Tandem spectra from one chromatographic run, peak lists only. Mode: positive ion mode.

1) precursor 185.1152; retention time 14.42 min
<p m="185.1161" h="100"/>
<p m="162.9953" h="40"/>
<p m="143.9587" h="20"/>
<p m="173.9856" h="20"/>
<p m="161.9721" h="19"/>
<p m="116.9466" h="13"/>
<p m="165.1344" h="12"/>
<p m="132.9589" h="10"/>
<p m="145.0741" h="8"/>
<p m="174.9879" h="8"/>
<p m="84.9461" h="8"/>

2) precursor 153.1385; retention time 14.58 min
<p m="153.1404" h="100"/>
<p m="133.9643" h="5"/>

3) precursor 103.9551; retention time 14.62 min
<p m="103.1317" h="100"/>
<p m="103.0771" h="52"/>

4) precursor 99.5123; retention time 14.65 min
<p m="88.0038" h="100"/>
<p m="97.0092" h="99"/>
<p m="89.0114" h="26"/>
<p m="97.9976" h="23"/>
<p m="80.0055" h="21"/>

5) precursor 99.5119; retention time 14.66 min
<p m="97.0100" h="100"/>
<p m="88.0040" h="67"/>
<p m="98.0049" h="31"/>
<p m="78.9983" h="20"/>
<p m="79.9916" h="13"/>
<p m="96.0134" h="8"/>
<p m="92.9473" h="8"/>
<p m="89.0031" h="7"/>
<p m="74.9358" h="4"/>

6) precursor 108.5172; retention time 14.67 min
<p m="98.0134" h="100"/>
<p m="87.0027" h="14"/>
<p m="96.0126" h="7"/>
<p m="98.9528" h="5"/>
<p m="80.9331" h="5"/>
<p m="98.9387" h="4"/>

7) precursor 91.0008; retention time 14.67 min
<p m="88.0048" h="100"/>
<p m="89.0023" h="32"/>
<p m="78.9982" h="11"/>
<p m="80.9953" h="9"/>
<p m="91.0014" h="6"/>
<p m="84.9940" h="6"/>
<p m="83.9970" h="5"/>
<p m="87.0018" h="5"/>

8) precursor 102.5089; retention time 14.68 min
<p m="91.0011" h="100"/>
<p m="100.0067" h="48"/>
<p m="88.0237" h="38"/>
<p m="79.0163" h="23"/>
<p m="81.9958" h="21"/>
<p m="101.0063" h="14"/>
<p m="94.0145" h="11"/>
<p m="93.0004" h="7"/>
<p m="97.0283" h="6"/>
<p m="81.9386" h="6"/>
<p m="82.9897" h="6"/>
<p m="96.9915" h="6"/>
<p m="99.0055" h="6"/>
<p m="80.9295" h="6"/>
<p m="74.9374" h="5"/>
<p m="92.9490" h="5"/>
<p m="92.0025" h="5"/>

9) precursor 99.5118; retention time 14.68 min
<p m="88.0039" h="100"/>
<p m="97.0092" h="37"/>
<p m="87.0023" h="33"/>
<p m="96.0058" h="20"/>
<p m="78.9997" h="12"/>
<p m="90.0070" h="12"/>
<p m="84.9956" h="11"/>
<p m="74.9361" h="10"/>

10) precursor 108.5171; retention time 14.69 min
<p m="87.0037" h="100"/>
<p m="98.0124" h="90"/>
<p m="96.0091" h="42"/>
<p m="77.9960" h="37"/>
<p m="80.9336" h="35"/>
<p m="77.0005" h="24"/>
<p m="98.9473" h="24"/>
<p m="105.0148" h="11"/>
<p m="97.0110" h="8"/>

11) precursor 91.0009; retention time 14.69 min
<p m="88.0038" h="100"/>
<p m="89.0019" h="18"/>
<p m="78.9988" h="6"/>
<p m="87.0029" h="5"/>
<p m="91.0039" h="5"/>
<p m="83.9967" h="4"/>

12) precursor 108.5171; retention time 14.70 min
<p m="87.0038" h="100"/>
<p m="96.0083" h="48"/>
<p m="77.9966" h="25"/>
<p m="105.0137" h="19"/>
<p m="86.9815" h="16"/>
<p m="98.9492" h="15"/>
<p m="95.0104" h="10"/>
<p m="95.0334" h="8"/>
<p m="98.0135" h="8"/>
<p m="82.9950" h="7"/>
<p m="99.9475" h="7"/>
<p m="80.9358" h="7"/>

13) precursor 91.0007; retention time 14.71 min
<p m="88.0038" h="100"/>
<p m="88.9996" h="33"/>
<p m="78.9989" h="27"/>
<p m="88.0222" h="17"/>

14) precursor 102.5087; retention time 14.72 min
<p m="88.0221" h="100"/>
<p m="79.0179" h="34"/>
<p m="90.9991" h="30"/>
<p m="97.0288" h="28"/>
<p m="100.0064" h="12"/>
<p m="83.0004" h="11"/>
<p m="92.0001" h="8"/>
<p m="92.9993" h="6"/>

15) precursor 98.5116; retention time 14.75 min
<p m="87.0042" h="100"/>
<p m="96.0089" h="33"/>
<p m="88.0045" h="23"/>
<p m="77.9975" h="19"/>
<p m="86.0042" h="15"/>
<p m="97.0093" h="10"/>
<p m="95.0109" h="8"/>
<p m="82.9924" h="7"/>
<p m="87.9681" h="5"/>
<p m="92.0726" h="5"/>

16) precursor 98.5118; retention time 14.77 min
<p m="96.0090" h="100"/>
<p m="87.0035" h="72"/>
<p m="86.0054" h="15"/>
<p m="77.9969" h="9"/>
<p m="95.0120" h="9"/>
<p m="90.0024" h="8"/>
<p m="87.0783" h="8"/>
<p m="90.9467" h="4"/>

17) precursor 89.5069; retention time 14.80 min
<p m="87.0041" h="100"/>
<p m="86.0069" h="13"/>
<p m="77.9992" h="13"/>
<p m="88.0047" h="5"/>
<p m="79.0197" h="4"/>
<p m="87.1178" h="3"/>
<p m="78.9970" h="2"/>
<p m="86.1081" h="2"/>

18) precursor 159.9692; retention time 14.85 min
<p m="128.9516" h="100"/>
<p m="159.9716" h="69"/>
<p m="121.9641" h="64"/>
<p m="141.9569" h="35"/>
<p m="136.9526" h="33"/>
<p m="133.9888" h="28"/>
<p m="153.9560" h="28"/>
<p m="146.9585" h="25"/>
<p m="135.9438" h="25"/>
<p m="89.9645" h="22"/>
<p m="118.9437" h="19"/>
<p m="144.9790" h="19"/>
<p m="90.9463" h="16"/>
<p m="131.9762" h="15"/>
<p m="115.9806" h="14"/>
<p m="117.9256" h="14"/>
<p m="118.9669" h="13"/>
<p m="133.9565" h="13"/>

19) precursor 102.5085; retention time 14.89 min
<p m="88.0232" h="100"/>
<p m="97.0277" h="48"/>
<p m="79.0182" h="28"/>
<p m="82.9927" h="7"/>
<p m="84.9574" h="7"/>
<p m="100.0083" h="7"/>

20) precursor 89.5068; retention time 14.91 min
<p m="87.0039" h="100"/>
<p m="77.9975" h="8"/>
<p m="86.0043" h="7"/>
<p m="76.9993" h="2"/>

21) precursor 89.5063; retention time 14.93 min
<p m="87.0038" h="100"/>
<p m="77.9986" h="13"/>
<p m="86.0075" h="4"/>

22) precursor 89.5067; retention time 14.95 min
<p m="87.0035" h="100"/>
<p m="86.0054" h="4"/>
<p m="77.9992" h="4"/>

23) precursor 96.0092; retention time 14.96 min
<p m="87.0038" h="100"/>
<p m="96.0108" h="32"/>
<p m="77.9980" h="16"/>
<p m="86.0081" h="12"/>
<p m="82.9995" h="10"/>
<p m="89.0028" h="4"/>
<p m="79.9980" h="4"/>
<p m="94.0118" h="4"/>
<p m="88.0028" h="4"/>
<p m="89.9994" h="4"/>
<p m="94.0648" h="3"/>

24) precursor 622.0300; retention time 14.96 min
<p m="622.0291" h="100"/>
<p m="287.9489" h="14"/>
<p m="288.9281" h="13"/>
<p m="484.6991" h="11"/>
<p m="414.9688" h="10"/>
<p m="329.9705" h="9"/>
<p m="422.2284" h="9"/>
<p m="247.9308" h="9"/>
<p m="229.0047" h="8"/>
<p m="270.0057" h="8"/>
<p m="456.9926" h="8"/>
<p m="267.9372" h="8"/>
<p m="272.9406" h="7"/>
<p m="349.9605" h="7"/>
<p m="227.9915" h="7"/>
<p m="350.9622" h="7"/>
<p m="413.9779" h="7"/>
<p m="168.0036" h="6"/>

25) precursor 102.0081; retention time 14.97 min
<p m="87.0047" h="100"/>
<p m="90.9470" h="50"/>
<p m="91.9990" h="36"/>
<p m="96.0060" h="32"/>
<p m="99.9453" h="31"/>
<p m="86.0070" h="23"/>
<p m="79.0178" h="18"/>
<p m="89.0024" h="15"/>
<p m="81.9387" h="15"/>
<p m="91.0013" h="13"/>
<p m="98.0089" h="12"/>
<p m="77.9976" h="12"/>
<p m="81.9958" h="12"/>
<p m="89.9386" h="12"/>
<p m="90.9278" h="8"/>
<p m="100.0120" h="8"/>
<p m="97.0084" h="6"/>
<p m="98.9386" h="6"/>

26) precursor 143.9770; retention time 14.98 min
<p m="121.9666" h="100"/>
<p m="131.9617" h="34"/>
<p m="123.9630" h="26"/>
<p m="133.9565" h="11"/>
<p m="80.9435" h="5"/>
<p m="128.9405" h="5"/>
<p m="118.9446" h="4"/>
<p m="90.9498" h="3"/>

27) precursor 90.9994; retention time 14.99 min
<p m="87.0042" h="100"/>
<p m="78.0002" h="42"/>
<p m="86.0034" h="8"/>
<p m="82.9960" h="4"/>
<p m="79.0016" h="3"/>
<p m="89.0012" h="3"/>
<p m="89.0601" h="2"/>

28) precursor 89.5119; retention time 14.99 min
<p m="87.0036" h="100"/>
<p m="82.9735" h="7"/>
<p m="83.0838" h="7"/>

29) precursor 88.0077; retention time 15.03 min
<p m="87.0048" h="100"/>

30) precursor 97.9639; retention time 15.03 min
<p m="87.0043" h="100"/>
<p m="96.0089" h="70"/>
<p m="90.9471" h="22"/>
<p m="88.0072" h="18"/>
<p m="77.9975" h="11"/>
<p m="92.9453" h="8"/>
<p m="86.9355" h="5"/>

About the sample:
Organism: Citrus sinensis
MS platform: maXis 4G
Preparation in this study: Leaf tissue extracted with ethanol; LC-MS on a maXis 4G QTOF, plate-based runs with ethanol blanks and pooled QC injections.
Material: leaf
Extract: ethanol
Strain: Valencia orange
Dataset: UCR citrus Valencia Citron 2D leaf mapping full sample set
